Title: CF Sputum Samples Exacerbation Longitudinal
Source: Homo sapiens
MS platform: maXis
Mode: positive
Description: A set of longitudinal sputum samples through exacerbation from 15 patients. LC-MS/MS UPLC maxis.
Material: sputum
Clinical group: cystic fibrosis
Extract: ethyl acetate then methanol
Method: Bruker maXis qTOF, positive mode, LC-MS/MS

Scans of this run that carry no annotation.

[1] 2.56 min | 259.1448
115.9674 (int. 21)
130.0661 (int. 32)
130.0865 (int. 30)
132.0823 (int. 98)
133.9808 (int. 25)
144.0830 (int. 25)
147.1156 (int. 25)
159.0938 (int. 46)
160.0958 (int. 17)
167.0826 (int. 17)
170.0626 (int. 100)
171.0645 (int. 16)
200.9240 (int. 19)
212.9244 (int. 28)
218.9406 (int. 17)
230.9326 (int. 19)
236.9467 (int. 25)
244.1665 (int. 39)

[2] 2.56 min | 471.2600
129.0675 (int. 14)
147.9905 (int. 15)
173.0947 (int. 14)
186.0887 (int. 66)
215.1398 (int. 100)
229.1333 (int. 30)
240.1326 (int. 28)
242.0516 (int. 17)
278.1319 (int. 15)
281.0737 (int. 14)
357.2108 (int. 15)
374.8617 (int. 17)
381.8607 (int. 14)
387.0429 (int. 15)
402.0962 (int. 15)
404.1461 (int. 18)
419.2370 (int. 15)
432.8241 (int. 14)

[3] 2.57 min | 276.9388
101.9519 (int. 55)
110.0718 (int. 84)
116.9338 (int. 79)
134.9450 (int. 100)
148.0825 (int. 61)
152.9525 (int. 61)
179.0003 (int. 67)
180.9454 (int. 64)
189.0740 (int. 58)
194.9132 (int. 97)
200.0324 (int. 59)
213.0098 (int. 63)
221.9378 (int. 55)
222.9347 (int. 57)
230.9320 (int. 86)
236.9494 (int. 59)
241.0339 (int. 61)
243.9299 (int. 60)

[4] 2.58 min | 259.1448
130.0670 (int. 23)
132.0817 (int. 66)
133.0870 (int. 31)
138.0691 (int. 23)
147.1136 (int. 34)
157.0996 (int. 40)
159.0925 (int. 99)
160.0965 (int. 39)
164.0888 (int. 25)
170.0630 (int. 100)
171.0591 (int. 36)
183.9804 (int. 20)
184.1127 (int. 20)
216.9326 (int. 26)
218.9411 (int. 40)
229.1042 (int. 27)
236.9478 (int. 57)
244.1684 (int. 39)

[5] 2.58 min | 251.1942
101.1077 (int. 13)
129.1047 (int. 100)
134.9509 (int. 13)
147.1146 (int. 20)
162.9367 (int. 23)
178.9065 (int. 15)
180.9517 (int. 14)
191.9433 (int. 31)
200.9491 (int. 27)
202.9535 (int. 14)
203.9357 (int. 13)
209.9564 (int. 23)
216.9365 (int. 21)
221.1021 (int. 22)
228.0961 (int. 13)
229.0047 (int. 13)
234.9527 (int. 25)
243.1737 (int. 15)

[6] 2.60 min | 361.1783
110.0713 (int. 100)
113.0723 (int. 27)
116.0714 (int. 68)
120.0810 (int. 44)
129.1035 (int. 25)
130.0924 (int. 25)
141.1032 (int. 24)
147.1145 (int. 25)
169.0977 (int. 23)
180.1151 (int. 29)
185.0950 (int. 29)
197.0990 (int. 24)
212.1119 (int. 27)
213.0882 (int. 29)
244.1691 (int. 47)
252.9245 (int. 23)
320.9043 (int. 27)
361.1803 (int. 26)

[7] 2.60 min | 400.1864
110.0728 (int. 100)
116.0703 (int. 36)
129.1068 (int. 34)
132.1024 (int. 39)
225.1005 (int. 53)
229.1566 (int. 53)
253.0934 (int. 68)
266.1706 (int. 32)
267.1133 (int. 41)
329.1271 (int. 32)
338.1290 (int. 68)
350.8748 (int. 37)
359.6675 (int. 32)
359.6939 (int. 39)
371.1625 (int. 46)
372.0733 (int. 35)
382.1366 (int. 35)
385.1267 (int. 53)

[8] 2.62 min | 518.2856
156.0780 (int. 20)
213.1667 (int. 27)
215.1372 (int. 23)
216.1459 (int. 33)
217.1189 (int. 100)
286.1422 (int. 21)
304.1530 (int. 45)
344.1597 (int. 23)
352.1322 (int. 21)
369.1412 (int. 20)
372.1347 (int. 22)
414.1415 (int. 21)
433.1430 (int. 20)
451.4976 (int. 22)
457.9807 (int. 22)
490.5161 (int. 22)
498.4983 (int. 27)
502.2573 (int. 27)

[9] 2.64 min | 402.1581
110.0729 (int. 68)
114.0545 (int. 63)
130.0872 (int. 65)
136.0621 (int. 73)
171.1599 (int. 68)
187.1197 (int. 77)
205.1368 (int. 62)
229.1497 (int. 90)
244.1274 (int. 80)
279.1019 (int. 71)
315.1225 (int. 67)
346.1230 (int. 62)
365.3855 (int. 67)
367.8625 (int. 62)
380.1475 (int. 100)
386.1781 (int. 92)
391.2240 (int. 62)
393.6552 (int. 64)

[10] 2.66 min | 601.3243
136.0638 (int. 57)
183.1580 (int. 62)
195.1147 (int. 44)
240.1357 (int. 100)
257.1740 (int. 39)
293.8173 (int. 39)
331.0508 (int. 42)
341.1903 (int. 42)
351.1687 (int. 44)
367.1872 (int. 41)
369.1762 (int. 53)
399.2251 (int. 62)
454.2754 (int. 53)
456.8273 (int. 45)
482.2653 (int. 55)
483.2615 (int. 57)
526.3024 (int. 36)
549.6538 (int. 37)

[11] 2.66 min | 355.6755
129.1040 (int. 52)
136.0766 (int. 100)
187.1085 (int. 50)
193.1002 (int. 39)
194.0985 (int. 37)
208.1465 (int. 33)
228.9325 (int. 32)
233.0917 (int. 34)
238.0983 (int. 37)
248.9440 (int. 55)
258.8555 (int. 35)
272.1351 (int. 36)
276.1519 (int. 38)
277.2199 (int. 32)
292.9105 (int. 39)
325.1496 (int. 31)
329.9617 (int. 31)
330.1425 (int. 34)

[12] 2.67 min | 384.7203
120.0814 (int. 30)
129.1026 (int. 28)
136.0774 (int. 32)
147.1134 (int. 29)
155.0807 (int. 64)
173.0911 (int. 41)
183.1535 (int. 62)
211.1467 (int. 79)
226.1597 (int. 24)
230.1144 (int. 23)
244.1692 (int. 100)
245.1748 (int. 21)
248.0687 (int. 19)
285.1786 (int. 39)
288.1242 (int. 24)
325.1897 (int. 56)
341.1792 (int. 23)
358.2145 (int. 38)

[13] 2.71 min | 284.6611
111.0855 (int. 41)
120.0828 (int. 45)
121.0849 (int. 44)
124.0907 (int. 52)
129.1030 (int. 54)
140.0027 (int. 45)
161.1055 (int. 37)
164.0822 (int. 36)
195.1127 (int. 48)
198.0557 (int. 40)
201.1280 (int. 39)
201.9256 (int. 37)
235.1216 (int. 80)
236.9512 (int. 37)
263.1147 (int. 100)
281.1252 (int. 84)
281.9151 (int. 42)
282.0956 (int. 42)

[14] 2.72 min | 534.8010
126.0535 (int. 19)
127.0880 (int. 55)
155.0829 (int. 60)
224.1386 (int. 15)
244.1316 (int. 41)
252.1373 (int. 36)
298.1038 (int. 16)
349.1924 (int. 54)
360.7088 (int. 27)
409.2328 (int. 41)
409.7378 (int. 27)
438.1705 (int. 14)
446.2360 (int. 16)
453.5271 (int. 14)
457.7639 (int. 100)
458.2674 (int. 46)
487.2712 (int. 16)
507.3010 (int. 16)

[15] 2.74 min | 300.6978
129.0655 (int. 48)
129.1039 (int. 35)
135.0503 (int. 38)
136.0780 (int. 57)
157.1351 (int. 61)
160.0841 (int. 31)
211.0660 (int. 31)
211.1217 (int. 100)
212.9213 (int. 46)
219.0737 (int. 31)
236.8256 (int. 30)
251.1489 (int. 35)
254.9606 (int. 40)
265.0820 (int. 32)
274.1204 (int. 30)
275.1313 (int. 36)
282.1565 (int. 32)
295.1410 (int. 35)

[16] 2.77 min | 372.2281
110.0728 (int. 26)
129.1027 (int. 100)
130.0516 (int. 26)
130.0895 (int. 37)
136.0754 (int. 35)
141.0639 (int. 34)
157.1333 (int. 38)
158.0942 (int. 58)
171.1169 (int. 28)
185.1292 (int. 27)
186.0894 (int. 36)
200.1412 (int. 29)
225.1283 (int. 26)
228.1287 (int. 23)
246.1492 (int. 25)
255.1100 (int. 23)
260.2005 (int. 26)
370.2189 (int. 24)

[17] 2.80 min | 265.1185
120.0812 (int. 100)
125.9619 (int. 31)
127.9172 (int. 27)
130.0986 (int. 27)
142.9618 (int. 27)
143.0594 (int. 30)
146.9995 (int. 29)
152.9506 (int. 30)
158.0094 (int. 37)
159.0458 (int. 25)
162.0136 (int. 32)
164.0058 (int. 25)
176.0477 (int. 25)
185.9048 (int. 35)
189.9343 (int. 25)
203.0159 (int. 27)
212.9238 (int. 30)
239.9333 (int. 28)

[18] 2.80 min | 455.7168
116.0715 (int. 77)
120.0818 (int. 100)
129.1024 (int. 25)
177.1044 (int. 24)
203.0870 (int. 39)
229.1595 (int. 96)
260.1291 (int. 44)
263.1436 (int. 22)
264.1404 (int. 27)
302.1365 (int. 28)
325.1525 (int. 22)
339.2054 (int. 37)
343.1605 (int. 26)
343.6540 (int. 23)
375.6682 (int. 25)
378.0812 (int. 27)
380.2136 (int. 22)
413.2669 (int. 53)

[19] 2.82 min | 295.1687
91.0813 (int. 17)
103.0541 (int. 18)
110.0718 (int. 100)
111.0736 (int. 28)
120.0818 (int. 19)
122.0720 (int. 28)
129.1017 (int. 27)
134.0771 (int. 20)
136.0755 (int. 40)
138.0621 (int. 16)
165.0115 (int. 17)
167.0911 (int. 34)
169.0626 (int. 19)
177.0791 (int. 21)
194.1678 (int. 16)
197.1074 (int. 16)
235.1206 (int. 22)
251.0764 (int. 18)

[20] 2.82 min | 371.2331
99.0570 (int. 21)
110.0711 (int. 48)
120.0811 (int. 34)
129.1033 (int. 100)
134.0899 (int. 22)
153.0692 (int. 27)
188.0356 (int. 20)
195.1152 (int. 20)
201.1195 (int. 24)
209.0692 (int. 23)
215.1395 (int. 82)
241.0957 (int. 30)
254.1700 (int. 26)
265.1111 (int. 19)
279.0952 (int. 19)
321.8778 (int. 20)
324.1184 (int. 29)
325.6507 (int. 22)

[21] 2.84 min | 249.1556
110.0698 (int. 20)
120.0804 (int. 18)
129.1033 (int. 100)
130.1126 (int. 11)
139.0882 (int. 15)
141.1036 (int. 32)
189.1014 (int. 11)
200.9416 (int. 11)
201.1216 (int. 26)
210.9901 (int. 11)
212.1425 (int. 12)
213.1286 (int. 20)
214.9204 (int. 12)
218.1027 (int. 11)
222.1330 (int. 17)
223.1159 (int. 13)
227.8527 (int. 11)
240.1343 (int. 39)

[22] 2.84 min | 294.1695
98.0572 (int. 27)
110.0190 (int. 26)
110.0711 (int. 100)
119.0477 (int. 27)
120.0847 (int. 32)
126.0535 (int. 37)
129.1020 (int. 42)
136.0756 (int. 62)
168.0575 (int. 26)
178.1453 (int. 33)
195.0845 (int. 29)
200.0240 (int. 26)
201.1289 (int. 26)
202.7608 (int. 30)
235.1120 (int. 46)
263.9265 (int. 28)
269.9222 (int. 29)
278.9060 (int. 44)

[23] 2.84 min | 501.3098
101.0730 (int. 30)
118.0867 (int. 31)
155.0806 (int. 26)
157.1341 (int. 100)
182.0916 (int. 32)
185.1351 (int. 32)
185.1649 (int. 28)
187.1095 (int. 85)
200.1044 (int. 39)
213.1621 (int. 34)
218.1203 (int. 23)
229.1503 (int. 44)
288.1497 (int. 26)
295.1688 (int. 23)
299.1766 (int. 32)
313.1926 (int. 23)
317.1819 (int. 23)
384.2199 (int. 22)

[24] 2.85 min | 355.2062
120.0804 (int. 100)
129.1034 (int. 58)
131.1198 (int. 47)
136.0785 (int. 64)
156.0746 (int. 57)
185.1658 (int. 67)
199.1159 (int. 45)
230.9279 (int. 42)
243.1217 (int. 44)
244.1616 (int. 47)
250.1280 (int. 51)
253.1008 (int. 44)
253.1320 (int. 62)
262.1175 (int. 43)
281.0370 (int. 42)
305.1166 (int. 47)
318.1467 (int. 43)
338.1862 (int. 58)

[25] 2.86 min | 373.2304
120.0796 (int. 33)
129.1041 (int. 100)
132.1027 (int. 42)
136.0815 (int. 50)
197.1326 (int. 32)
227.1743 (int. 31)
229.1553 (int. 35)
257.1209 (int. 32)
258.1461 (int. 56)
271.1268 (int. 43)
296.1039 (int. 31)
296.8784 (int. 36)
321.2211 (int. 48)
322.1028 (int. 31)
322.7031 (int. 34)
340.6555 (int. 35)
355.8894 (int. 38)
371.2352 (int. 37)

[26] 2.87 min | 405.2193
101.0717 (int. 15)
110.0714 (int. 17)
113.0714 (int. 22)
117.9972 (int. 17)
119.0524 (int. 12)
120.0829 (int. 24)
123.0440 (int. 12)
129.1033 (int. 100)
130.1045 (int. 18)
136.0775 (int. 18)
141.1031 (int. 13)
156.0792 (int. 12)
172.1116 (int. 17)
187.1458 (int. 16)
204.1222 (int. 12)
251.1534 (int. 14)
266.1250 (int. 13)
271.2120 (int. 11)

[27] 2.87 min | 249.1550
103.0501 (int. 41)
112.0322 (int. 20)
115.9610 (int. 23)
129.1018 (int. 100)
134.0945 (int. 23)
136.0668 (int. 22)
147.1178 (int. 26)
171.0532 (int. 21)
172.9691 (int. 23)
191.9473 (int. 24)
195.0866 (int. 31)
198.9568 (int. 25)
201.0301 (int. 21)
201.0527 (int. 21)
203.0102 (int. 22)
213.1173 (int. 21)
214.1150 (int. 26)
241.1210 (int. 35)

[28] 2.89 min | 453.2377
103.0530 (int. 13)
116.0716 (int. 14)
120.0970 (int. 9)
126.0938 (int. 14)
129.1005 (int. 21)
136.0761 (int. 100)
155.0962 (int. 16)
173.1290 (int. 64)
177.1029 (int. 10)
206.0986 (int. 10)
253.1179 (int. 21)
256.1324 (int. 12)
314.1465 (int. 14)
326.1384 (int. 11)
344.1439 (int. 14)
361.1726 (int. 9)
362.1629 (int. 10)
370.8866 (int. 11)

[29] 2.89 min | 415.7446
120.0659 (int. 54)
129.1039 (int. 100)
136.0764 (int. 56)
171.0787 (int. 45)
186.0867 (int. 46)
191.1018 (int. 43)
197.1327 (int. 71)
201.1247 (int. 46)
221.1125 (int. 69)
234.1137 (int. 44)
249.0971 (int. 44)
254.1593 (int. 48)
299.0968 (int. 41)
299.2182 (int. 39)
331.1247 (int. 43)
371.0567 (int. 43)
406.7549 (int. 43)
414.1803 (int. 42)

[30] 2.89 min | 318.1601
103.0561 (int. 41)
120.0824 (int. 60)
129.1035 (int. 100)
153.0668 (int. 40)
198.9614 (int. 40)
203.1265 (int. 35)
209.1354 (int. 43)
214.0684 (int. 40)
215.0771 (int. 35)
229.1584 (int. 39)
240.1355 (int. 36)
247.0873 (int. 37)
255.8990 (int. 38)
269.1302 (int. 36)
269.9287 (int. 38)
277.1126 (int. 37)
299.1872 (int. 35)
300.2208 (int. 40)

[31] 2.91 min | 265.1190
109.9981 (int. 27)
110.0725 (int. 30)
120.0801 (int. 100)
121.0849 (int. 26)
127.0498 (int. 26)
130.0659 (int. 26)
132.1016 (int. 26)
142.0428 (int. 29)
152.0712 (int. 47)
153.1579 (int. 27)
155.1073 (int. 27)
176.0741 (int. 26)
179.0869 (int. 30)
180.9489 (int. 40)
186.0510 (int. 26)
194.0126 (int. 26)
195.0859 (int. 29)
226.1465 (int. 26)

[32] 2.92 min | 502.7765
201.0865 (int. 63)
225.1122 (int. 70)
240.1375 (int. 66)
243.1361 (int. 97)
261.1501 (int. 92)
291.0741 (int. 62)
340.1006 (int. 66)
354.2043 (int. 72)
366.8821 (int. 68)
377.6837 (int. 64)
388.7244 (int. 78)
394.2096 (int. 100)
399.7172 (int. 62)
413.1700 (int. 65)
427.1497 (int. 69)
465.8338 (int. 63)
483.4540 (int. 69)
500.2211 (int. 64)

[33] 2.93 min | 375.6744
120.0860 (int. 35)
129.1033 (int. 100)
132.1051 (int. 24)
159.0798 (int. 25)
185.0571 (int. 58)
188.0738 (int. 23)
201.1267 (int. 39)
204.1225 (int. 29)
240.1390 (int. 33)
241.1351 (int. 30)
243.1763 (int. 28)
258.1489 (int. 25)
260.2012 (int. 60)
261.1918 (int. 30)
283.0926 (int. 27)
294.9082 (int. 30)
317.0968 (int. 27)
330.9261 (int. 26)

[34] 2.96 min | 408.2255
116.0742 (int. 29)
120.0812 (int. 53)
129.1026 (int. 100)
132.1054 (int. 51)
136.0753 (int. 52)
143.1189 (int. 38)
201.1246 (int. 66)
225.1749 (int. 45)
239.1128 (int. 28)
240.1328 (int. 32)
247.0842 (int. 32)
264.1431 (int. 35)
286.1612 (int. 39)
319.6536 (int. 26)
332.0183 (int. 27)
366.7792 (int. 27)
386.1862 (int. 38)
398.1352 (int. 32)

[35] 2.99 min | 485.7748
113.0731 (int. 47)
143.1165 (int. 35)
147.0792 (int. 47)
203.1052 (int. 42)
215.1047 (int. 40)
215.1409 (int. 42)
231.0964 (int. 48)
259.0952 (int. 100)
260.1925 (int. 68)
292.9003 (int. 58)
330.9178 (int. 48)
372.1808 (int. 41)
380.3688 (int. 39)
421.4637 (int. 35)
430.9009 (int. 54)
455.1953 (int. 35)
456.2859 (int. 47)
485.7755 (int. 53)

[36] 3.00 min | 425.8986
110.0721 (int. 24)
129.1025 (int. 35)
155.0801 (int. 19)
173.1304 (int. 17)
215.1406 (int. 100)
227.1073 (int. 22)
229.1546 (int. 52)
267.1150 (int. 19)
271.1808 (int. 20)
273.2018 (int. 18)
331.6630 (int. 17)
353.1936 (int. 16)
356.1477 (int. 22)
381.2285 (int. 47)
382.2358 (int. 23)
396.1593 (int. 34)
399.2416 (int. 32)
424.1476 (int. 22)

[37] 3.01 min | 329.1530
109.0674 (int. 17)
110.0728 (int. 44)
119.0506 (int. 40)
120.0813 (int. 35)
129.1008 (int. 23)
136.0777 (int. 100)
153.0988 (int. 20)
190.0660 (int. 19)
204.9231 (int. 19)
206.0807 (int. 18)
224.8615 (int. 17)
227.8899 (int. 18)
237.0309 (int. 18)
272.1469 (int. 21)
276.9060 (int. 18)
280.9436 (int. 18)
324.1562 (int. 17)
326.1539 (int. 17)

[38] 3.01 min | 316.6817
110.0717 (int. 95)
114.0784 (int. 40)
116.0695 (int. 49)
155.1165 (int. 42)
180.9507 (int. 100)
181.0498 (int. 40)
194.1346 (int. 49)
209.1027 (int. 50)
244.1243 (int. 43)
250.9298 (int. 45)
256.9187 (int. 41)
258.1675 (int. 44)
269.1413 (int. 44)
280.0269 (int. 44)
280.2068 (int. 40)
282.0321 (int. 42)
292.9207 (int. 43)
308.1730 (int. 43)

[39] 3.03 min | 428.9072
120.0807 (int. 18)
124.0856 (int. 18)
129.1031 (int. 78)
133.0607 (int. 20)
136.0757 (int. 20)
147.1161 (int. 15)
173.1283 (int. 30)
186.0893 (int. 21)
201.1214 (int. 18)
203.1046 (int. 20)
213.0872 (int. 15)
217.0788 (int. 23)
229.1552 (int. 100)
230.1607 (int. 22)
383.1569 (int. 14)
391.7099 (int. 17)
405.2230 (int. 14)
420.7272 (int. 16)

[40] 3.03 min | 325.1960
110.0738 (int. 29)
120.0827 (int. 100)
121.0856 (int. 37)
124.0904 (int. 42)
129.1024 (int. 75)
136.0782 (int. 51)
156.0805 (int. 48)
196.1167 (int. 30)
200.0891 (int. 30)
225.1749 (int. 45)
227.9368 (int. 31)
237.9080 (int. 32)
239.0728 (int. 29)
245.9093 (int. 38)
250.8367 (int. 31)
282.2159 (int. 31)
299.1012 (int. 34)
306.1263 (int. 31)

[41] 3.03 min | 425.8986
110.0691 (int. 50)
116.0681 (int. 36)
120.0806 (int. 73)
127.0498 (int. 48)
129.1044 (int. 49)
133.0634 (int. 57)
181.1489 (int. 35)
191.1183 (int. 37)
215.1393 (int. 45)
223.1106 (int. 35)
229.1577 (int. 100)
263.8392 (int. 36)
292.1729 (int. 38)
357.2409 (int. 39)
386.4245 (int. 35)
399.2357 (int. 66)
417.1643 (int. 52)
419.2522 (int. 36)

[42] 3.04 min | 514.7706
102.0524 (int. 86)
141.0668 (int. 53)
159.0784 (int. 93)
198.1217 (int. 53)
240.1225 (int. 58)
258.1112 (int. 65)
285.1338 (int. 62)
342.1295 (int. 64)
350.6952 (int. 100)
378.0861 (int. 54)
385.2361 (int. 57)
419.1381 (int. 68)
420.1695 (int. 56)
440.1211 (int. 59)
471.2531 (int. 68)
493.1864 (int. 74)
497.4962 (int. 62)
511.7440 (int. 57)

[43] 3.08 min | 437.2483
110.0747 (int. 37)
120.0817 (int. 50)
129.1016 (int. 42)
136.0766 (int. 65)
155.0807 (int. 42)
156.0879 (int. 27)
207.0597 (int. 27)
213.1376 (int. 28)
246.0467 (int. 27)
261.8645 (int. 27)
266.0712 (int. 30)
291.1081 (int. 28)
299.0323 (int. 29)
319.1165 (int. 27)
322.6674 (int. 28)
407.8876 (int. 27)
435.1897 (int. 27)
437.2434 (int. 100)

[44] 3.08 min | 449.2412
102.0555 (int. 63)
113.0699 (int. 53)
118.0869 (int. 96)
120.0804 (int. 100)
136.0769 (int. 60)
145.0611 (int. 75)
159.0773 (int. 64)
173.1284 (int. 93)
174.1290 (int. 56)
184.0722 (int. 66)
201.1246 (int. 67)
219.1378 (int. 59)
251.1509 (int. 61)
251.1585 (int. 65)
287.1700 (int. 83)
297.1581 (int. 60)
380.1915 (int. 55)
437.2216 (int. 59)

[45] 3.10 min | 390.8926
102.0585 (int. 20)
120.0659 (int. 54)
124.0885 (int. 28)
129.1041 (int. 100)
136.0771 (int. 36)
149.0253 (int. 28)
189.0869 (int. 25)
189.1296 (int. 28)
229.1562 (int. 47)
240.1316 (int. 34)
247.1109 (int. 36)
247.1487 (int. 35)
273.1788 (int. 28)
354.8863 (int. 28)
356.6882 (int. 21)
358.2158 (int. 21)
368.8938 (int. 22)
375.1508 (int. 20)

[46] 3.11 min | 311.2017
110.0717 (int. 46)
120.0811 (int. 80)
129.1032 (int. 100)
130.1076 (int. 49)
157.1373 (int. 41)
166.0611 (int. 40)
175.0615 (int. 37)
211.1211 (int. 58)
212.1208 (int. 32)
222.0234 (int. 36)
249.1030 (int. 33)
256.1589 (int. 41)
269.9418 (int. 35)
270.8876 (int. 33)
291.1624 (int. 35)
294.9192 (int. 48)
297.0876 (int. 34)
300.1346 (int. 35)

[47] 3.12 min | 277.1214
103.0537 (int. 11)
120.0822 (int. 100)
121.0871 (int. 16)
134.9430 (int. 8)
150.0671 (int. 9)
152.9500 (int. 10)
157.1340 (int. 7)
166.0882 (int. 49)
179.9935 (int. 7)
180.0657 (int. 7)
188.0792 (int. 7)
192.0687 (int. 8)
200.0578 (int. 7)
212.9259 (int. 8)
223.0803 (int. 7)
231.1156 (int. 13)
238.1229 (int. 8)
253.1110 (int. 8)

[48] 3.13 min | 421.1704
110.0707 (int. 47)
136.0785 (int. 64)
171.1142 (int. 71)
185.1661 (int. 56)
187.1116 (int. 38)
199.1817 (int. 86)
221.1304 (int. 35)
249.1300 (int. 100)
250.1293 (int. 47)
284.1272 (int. 48)
300.1532 (int. 32)
305.1107 (int. 42)
307.6841 (int. 91)
308.1785 (int. 38)
331.2333 (int. 34)
339.0358 (int. 32)
412.1674 (int. 44)
421.1684 (int. 85)

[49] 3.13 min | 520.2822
129.1024 (int. 38)
136.0759 (int. 21)
143.1196 (int. 31)
157.1337 (int. 36)
169.0968 (int. 22)
169.1376 (int. 21)
171.1138 (int. 32)
182.0842 (int. 23)
185.1289 (int. 38)
201.1263 (int. 37)
203.1042 (int. 39)
212.1016 (int. 26)
215.1413 (int. 33)
239.1065 (int. 31)
240.0986 (int. 24)
279.1367 (int. 100)
338.1752 (int. 19)
339.9892 (int. 23)

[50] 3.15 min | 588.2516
118.0848 (int. 34)
120.0801 (int. 37)
170.1019 (int. 24)
185.1678 (int. 100)
189.1252 (int. 33)
213.1606 (int. 64)
215.1432 (int. 24)
229.1243 (int. 40)
229.1551 (int. 46)
243.1303 (int. 33)
344.1117 (int. 26)
388.7048 (int. 27)
457.2628 (int. 27)
458.2619 (int. 24)
472.2618 (int. 24)
485.2550 (int. 32)
496.5822 (int. 24)
502.0076 (int. 25)

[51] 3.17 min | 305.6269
120.0796 (int. 86)
130.0518 (int. 43)
187.0517 (int. 28)
202.0939 (int. 30)
206.0900 (int. 30)
213.1115 (int. 32)
214.0859 (int. 28)
220.0916 (int. 28)
221.1139 (int. 30)
257.7744 (int. 32)
258.9099 (int. 36)
262.1065 (int. 37)
269.0466 (int. 33)
269.9255 (int. 30)
283.1115 (int. 30)
285.1121 (int. 46)
297.1167 (int. 40)
303.1216 (int. 100)

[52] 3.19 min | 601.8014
121.0345 (int. 28)
203.1062 (int. 100)
215.1530 (int. 28)
218.1086 (int. 28)
229.1169 (int. 37)
229.1561 (int. 81)
235.1136 (int. 39)
243.1351 (int. 31)
314.1798 (int. 28)
357.1814 (int. 32)
380.2524 (int. 28)
385.2455 (int. 32)
435.1999 (int. 39)
458.7392 (int. 29)
500.7618 (int. 30)
529.7414 (int. 33)
537.1973 (int. 28)
537.2863 (int. 31)

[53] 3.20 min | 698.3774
169.1040 (int. 41)
169.1365 (int. 44)
197.1381 (int. 46)
285.1490 (int. 66)
292.1140 (int. 42)
323.2041 (int. 75)
341.1425 (int. 54)
366.7220 (int. 42)
450.2029 (int. 71)
452.7909 (int. 47)
458.2226 (int. 100)
513.2870 (int. 42)
549.2728 (int. 50)
559.8255 (int. 45)
567.2950 (int. 63)
586.7758 (int. 44)
647.3531 (int. 67)
698.3862 (int. 48)

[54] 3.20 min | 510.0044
214.1231 (int. 47)
216.1467 (int. 46)
217.0811 (int. 48)
229.1562 (int. 100)
230.1607 (int. 53)
243.1396 (int. 36)
313.1708 (int. 37)
324.0989 (int. 44)
338.2044 (int. 36)
351.1917 (int. 37)
362.6782 (int. 36)
370.1861 (int. 36)
392.0471 (int. 43)
399.6894 (int. 39)
404.2661 (int. 38)
410.1980 (int. 36)
418.1526 (int. 37)
508.2159 (int. 37)

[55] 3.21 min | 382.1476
106.0673 (int. 100)
114.0380 (int. 54)
118.0662 (int. 55)
127.0523 (int. 49)
129.1025 (int. 50)
160.0467 (int. 46)
173.0724 (int. 69)
178.0909 (int. 70)
184.0704 (int. 40)
187.0571 (int. 59)
201.0675 (int. 80)
216.0723 (int. 43)
217.0705 (int. 55)
229.0620 (int. 40)
233.0926 (int. 68)
261.0849 (int. 40)
285.1257 (int. 42)
333.0914 (int. 42)

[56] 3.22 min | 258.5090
116.0081 (int. 37)
120.0818 (int. 32)
133.9812 (int. 32)
134.9717 (int. 31)
142.1633 (int. 28)
145.0635 (int. 28)
174.0754 (int. 29)
199.1664 (int. 33)
200.9270 (int. 66)
212.9206 (int. 58)
227.0573 (int. 32)
228.0660 (int. 32)
236.9462 (int. 100)
242.1878 (int. 29)
245.0861 (int. 32)
252.1939 (int. 30)
252.9546 (int. 37)
254.9595 (int. 47)

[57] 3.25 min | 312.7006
110.0711 (int. 75)
117.9964 (int. 58)
127.0887 (int. 78)
129.1045 (int. 86)
129.1220 (int. 47)
136.0095 (int. 62)
155.0817 (int. 53)
156.0785 (int. 100)
157.1115 (int. 76)
162.0965 (int. 54)
164.0771 (int. 47)
203.1151 (int. 63)
230.9000 (int. 58)
242.1969 (int. 68)
266.8509 (int. 49)
270.1921 (int. 97)
288.9267 (int. 71)
311.1498 (int. 71)

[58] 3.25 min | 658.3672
132.0993 (int. 35)
141.1026 (int. 36)
215.1384 (int. 43)
273.0308 (int. 34)
279.1417 (int. 55)
315.8400 (int. 36)
432.6668 (int. 40)
444.1804 (int. 36)
445.2548 (int. 33)
478.2607 (int. 44)
479.9029 (int. 35)
489.4632 (int. 36)
565.9259 (int. 34)
592.1440 (int. 41)
594.5630 (int. 35)
617.2042 (int. 38)
656.2949 (int. 37)
658.3621 (int. 100)

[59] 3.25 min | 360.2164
91.0547 (int. 47)
120.0811 (int. 70)
124.0638 (int. 55)
124.0971 (int. 51)
132.1063 (int. 45)
140.0828 (int. 44)
143.1183 (int. 79)
183.1203 (int. 59)
188.9318 (int. 51)
189.0193 (int. 44)
201.1249 (int. 100)
251.1142 (int. 46)
258.0269 (int. 47)
262.9316 (int. 54)
274.8854 (int. 72)
284.8869 (int. 47)
295.1560 (int. 45)
302.8925 (int. 60)

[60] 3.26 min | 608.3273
147.0780 (int. 31)
217.0791 (int. 45)
229.1162 (int. 42)
234.1121 (int. 100)
261.1451 (int. 31)
262.1222 (int. 33)
315.1895 (int. 47)
406.8994 (int. 31)
425.1737 (int. 29)
434.4280 (int. 40)
439.1697 (int. 33)
453.7087 (int. 28)
462.5322 (int. 34)
496.5423 (int. 29)
497.2521 (int. 31)
546.6903 (int. 31)
589.6380 (int. 34)
605.7719 (int. 34)

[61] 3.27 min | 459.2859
110.0724 (int. 60)
120.0804 (int. 100)
129.0655 (int. 43)
132.9906 (int. 45)
136.0755 (int. 52)
155.0900 (int. 48)
159.0794 (int. 40)
213.1097 (int. 42)
286.1850 (int. 51)
317.1571 (int. 45)
328.1350 (int. 41)
339.1237 (int. 44)
352.1248 (int. 41)
382.8960 (int. 41)
389.8592 (int. 42)
418.6656 (int. 44)
428.7389 (int. 41)
429.1305 (int. 41)

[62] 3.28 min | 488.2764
101.0717 (int. 11)
136.0768 (int. 12)
141.0644 (int. 11)
141.1039 (int. 11)
155.1148 (int. 11)
166.0896 (int. 11)
183.1142 (int. 10)
189.1096 (int. 11)
197.1302 (int. 21)
198.1293 (int. 11)
201.1246 (int. 100)
215.1421 (int. 33)
225.1225 (int. 17)
229.1194 (int. 14)
242.1508 (int. 51)
243.1342 (int. 70)
284.1618 (int. 10)
357.1807 (int. 9)

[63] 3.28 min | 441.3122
120.0789 (int. 22)
129.1044 (int. 37)
156.0805 (int. 33)
169.0600 (int. 19)
172.0699 (int. 22)
173.1262 (int. 24)
194.1678 (int. 17)
199.1804 (int. 37)
215.1413 (int. 100)
216.1448 (int. 34)
231.1271 (int. 27)
283.1449 (int. 18)
319.3405 (int. 18)
331.4130 (int. 19)
334.1395 (int. 20)
334.6708 (int. 18)
355.2877 (int. 22)
392.7646 (int. 20)

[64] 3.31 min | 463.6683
129.1045 (int. 19)
132.1016 (int. 38)
136.0799 (int. 34)
200.1507 (int. 26)
215.1422 (int. 20)
219.1379 (int. 20)
233.1268 (int. 19)
243.1357 (int. 23)
260.1978 (int. 26)
263.1366 (int. 32)
321.0966 (int. 30)
338.6999 (int. 20)
370.6504 (int. 21)
385.2760 (int. 20)
388.8983 (int. 28)
396.8496 (int. 21)
407.1238 (int. 100)
463.6669 (int. 34)

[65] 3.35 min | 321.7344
120.0809 (int. 64)
121.0871 (int. 41)
129.1028 (int. 77)
130.0861 (int. 42)
143.1192 (int. 88)
147.1132 (int. 100)
171.1166 (int. 29)
199.1819 (int. 80)
227.1798 (int. 74)
229.0861 (int. 24)
230.0389 (int. 26)
238.0953 (int. 23)
246.1824 (int. 86)
252.9151 (int. 23)
269.1054 (int. 22)
290.8942 (int. 22)
292.1480 (int. 23)
310.0800 (int. 35)

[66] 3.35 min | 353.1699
102.0580 (int. 18)
109.0733 (int. 16)
110.0743 (int. 34)
113.0729 (int. 49)
120.0809 (int. 100)
132.1130 (int. 18)
166.0890 (int. 21)
208.0833 (int. 16)
225.1073 (int. 25)
246.8778 (int. 18)
248.9428 (int. 21)
294.9082 (int. 24)
299.0943 (int. 16)
302.1392 (int. 59)
314.1456 (int. 22)
316.1404 (int. 22)
324.1312 (int. 18)
326.1417 (int. 26)

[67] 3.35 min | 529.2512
120.0817 (int. 14)
217.1376 (int. 10)
229.1615 (int. 15)
231.0633 (int. 12)
263.1397 (int. 100)
264.1463 (int. 17)
358.1593 (int. 12)
384.1907 (int. 16)
389.6721 (int. 14)
398.1820 (int. 21)
430.2237 (int. 11)
446.1666 (int. 10)
451.5127 (int. 12)
466.2978 (int. 11)
496.2984 (int. 11)
508.2428 (int. 12)
517.2106 (int. 12)
527.2022 (int. 10)

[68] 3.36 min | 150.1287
94.0742 (int. 17)
106.0639 (int. 11)
107.0706 (int. 17)
109.0899 (int. 21)
115.0583 (int. 20)
116.9338 (int. 32)
117.0630 (int. 29)
119.0763 (int. 14)
120.0811 (int. 33)
122.0944 (int. 16)
134.0963 (int. 98)
134.9421 (int. 30)
135.1058 (int. 100)
136.1097 (int. 32)
136.9349 (int. 7)
138.1650 (int. 11)
150.1273 (int. 68)

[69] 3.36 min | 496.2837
132.1020 (int. 37)
181.0658 (int. 35)
189.0895 (int. 32)
200.1427 (int. 61)
217.0818 (int. 100)
220.1354 (int. 32)
231.1783 (int. 32)
233.1560 (int. 44)
245.0861 (int. 35)
263.1608 (int. 33)
277.1238 (int. 33)
279.1707 (int. 73)
325.6917 (int. 35)
428.7554 (int. 42)
457.5549 (int. 32)
462.9003 (int. 34)
467.2481 (int. 41)
478.2570 (int. 33)

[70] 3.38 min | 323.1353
116.0724 (int. 91)
120.0827 (int. 87)
154.0903 (int. 68)
155.0801 (int. 100)
191.0825 (int. 62)
194.0459 (int. 58)
200.0972 (int. 59)
232.0991 (int. 57)
242.7704 (int. 66)
260.9185 (int. 67)
266.9549 (int. 66)
267.8955 (int. 57)
280.9479 (int. 64)
283.0758 (int. 54)
297.1219 (int. 82)
302.1173 (int. 55)
312.1301 (int. 55)
321.1320 (int. 64)

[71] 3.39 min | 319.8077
130.0695 (int. 26)
144.0808 (int. 23)
159.0932 (int. 100)
160.0933 (int. 21)
170.0612 (int. 14)
200.0950 (int. 10)
201.1120 (int. 12)
225.1052 (int. 14)
230.1144 (int. 10)
251.8527 (int. 11)
255.1005 (int. 10)
269.9140 (int. 10)
272.1075 (int. 10)
273.1031 (int. 10)
280.0803 (int. 10)
290.8932 (int. 10)
301.1548 (int. 21)
304.1405 (int. 10)

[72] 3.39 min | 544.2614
120.0828 (int. 77)
136.0778 (int. 51)
165.0601 (int. 40)
166.0896 (int. 39)
187.1442 (int. 44)
231.1741 (int. 33)
249.1344 (int. 44)
267.1346 (int. 64)
268.1344 (int. 46)
277.1136 (int. 59)
313.1884 (int. 100)
382.1509 (int. 39)
436.2553 (int. 41)
451.4917 (int. 42)
480.4947 (int. 81)
498.4997 (int. 40)
507.5078 (int. 44)
508.0031 (int. 77)

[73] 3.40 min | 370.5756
110.0734 (int. 41)
120.0831 (int. 44)
147.1122 (int. 42)
157.1349 (int. 75)
158.1382 (int. 100)
166.0645 (int. 38)
185.1281 (int. 46)
197.1353 (int. 42)
207.1227 (int. 64)
209.1029 (int. 47)
225.1796 (int. 36)
235.1211 (int. 81)
236.1278 (int. 44)
269.2066 (int. 33)
269.9255 (int. 34)
270.2002 (int. 47)
306.1607 (int. 49)
355.2838 (int. 40)

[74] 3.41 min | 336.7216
129.1034 (int. 78)
143.1189 (int. 100)
144.1349 (int. 24)
217.1163 (int. 25)
240.1350 (int. 65)
243.1704 (int. 33)
244.1803 (int. 31)
258.0940 (int. 24)
260.2009 (int. 65)
274.8939 (int. 36)
285.1349 (int. 28)
288.7833 (int. 26)
292.9037 (int. 28)
299.9023 (int. 26)
303.1383 (int. 45)
312.9119 (int. 42)
328.1169 (int. 24)
330.3936 (int. 24)
